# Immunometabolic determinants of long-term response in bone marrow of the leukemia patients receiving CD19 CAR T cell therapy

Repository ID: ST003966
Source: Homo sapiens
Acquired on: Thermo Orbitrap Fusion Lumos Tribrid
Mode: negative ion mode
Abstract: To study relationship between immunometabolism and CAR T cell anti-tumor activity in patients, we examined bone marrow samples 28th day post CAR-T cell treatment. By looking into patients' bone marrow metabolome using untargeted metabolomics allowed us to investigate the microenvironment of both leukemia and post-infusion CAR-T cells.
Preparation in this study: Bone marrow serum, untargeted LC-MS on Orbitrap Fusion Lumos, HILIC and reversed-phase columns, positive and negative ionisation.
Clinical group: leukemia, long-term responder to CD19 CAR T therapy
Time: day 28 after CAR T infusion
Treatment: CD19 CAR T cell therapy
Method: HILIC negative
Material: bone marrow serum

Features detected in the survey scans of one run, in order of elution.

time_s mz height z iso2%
48 406.1331 3.2e5 - -
48 206.9967 3.0e5 - -
48 297.0074 2.3e5 - -
48 163.0400 2.2e5 - -
48 228.9811 2.0e5 - -
48 203.0128 1.7e5 - -
48 239.0382 1.3e5 - -
48 339.0544 1.3e5 - -
48 179.0713 1.0e5 - -
48 258.8642 8.5e4 - -
48 151.0708 8.3e4 - -
48 218.0128 5.9e5 - -
48 337.0389 4.9e5 - -
48 227.0383 3.5e5 - -
48 309.0440 3.1e5 - -
48 253.0176 2.4e5 - -
48 325.0387 2.2e5 - -
48 215.9972 1.1e5 - -
48 269.0820 1.0e5 - -
48 282.0442 7.9e4 - -
48 211.0977 7.2e4 - -
49 351.0183 3.7e5 - -
49 105.9202 3.7e5 - -
49 239.0020 3.4e5 - -
49 350.0705 3.2e5 - -
49 215.0382 2.7e5 - -
49 108.0216 2.7e5 - -
49 216.8537 1.8e5 - -
49 396.1466 1.7e5 - -
49 103.9210 1.7e5 - -
49 281.0120 1.4e5 - -
50 378.1019 1.1e6 - -
50 321.2107 1.0e6 - -
50 268.0285 4.8e5 - -
50 151.0401 3.0e5 - -
50 270.9915 2.8e5 - -
50 248.9892 1.1e5 - -
50 254.0129 1.1e6 - -
50 185.1184 1.3e5 - -
50 174.9340 1.1e5 - -
51 241.0176 5.2e5 - -
51 212.0022 5.2e5 - -
51 186.6547 5.0e5 - -
51 184.2919 4.7e5 - -
51 178.2955 4.5e5 - -
51 191.0017 3.2e5 - -
51 177.8881 2.7e5 - -
51 176.9868 2.6e5 - -
51 272.1297 2.6e5 - -
51 303.0181 2.6e5 - -
51 134.8947 1.1e6 - -
51 392.0483 9.9e5 - -
51 227.0020 9.9e5 - -
51 507.3518 9.4e5 1 -
51 505.3363 7.0e5 - -
51 420.0798 5.2e5 1 -
51 81.9531 4.9e5 - -
51 493.3364 4.6e5 - -
51 180.8829 4.5e5 - -
51 171.9838 3.5e5 - -
51 289.0391 3.5e5 - -
51 433.0751 3.4e5 - -
51 192.9634 3.2e5 - -
51 136.8918 3.0e5 - -
51 111.9473 2.1e5 - -
51 135.8949 1.5e5 - -
52 231.0334 4.2e5 - -
52 491.2845 4.0e5 - -
52 382.9879 2.5e5 - -
52 166.9937 9.2e4 - -
52 353.2006 5.7e5 - -
52 216.9812 4.9e5 - -
52 398.9992 2.6e5 - -
52 154.0228 2.5e5 - -
52 412.9781 2.3e5 - -
52 151.0064 1.0e5 - -
53 199.8812 5.4e5 - -
53 102.0098 2.2e5 - -
53 93.0094 1.7e5 - -
53 227.9732 1.5e5 - -
54 202.0181 6.8e5 - -
54 155.0018 6.0e5 - -
54 93.0013 5.1e5 - -
54 74.9907 4.1e5 - -
54 158.9011 3.2e5 - -
54 162.9825 3.0e5 - -
54 267.9719 2.7e5 - -
54 229.8610 2.7e5 - -
54 286.9562 2.3e5 - -
54 695.3132 2.0e5 - -
54 287.8361 1.6e5 - -
54 75.9622 1.2e5 - -
54 155.9065 1.1e5 - -
54 284.0833 7.0e4 - -
54 250.1449 9.8e5 - -
54 112.9880 6.0e5 - -
54 481.2998 4.0e5 1 -
54 243.0096 1.6e5 - -
54 218.0210 1.3e5 - -
54 200.9196 1.3e5 - -
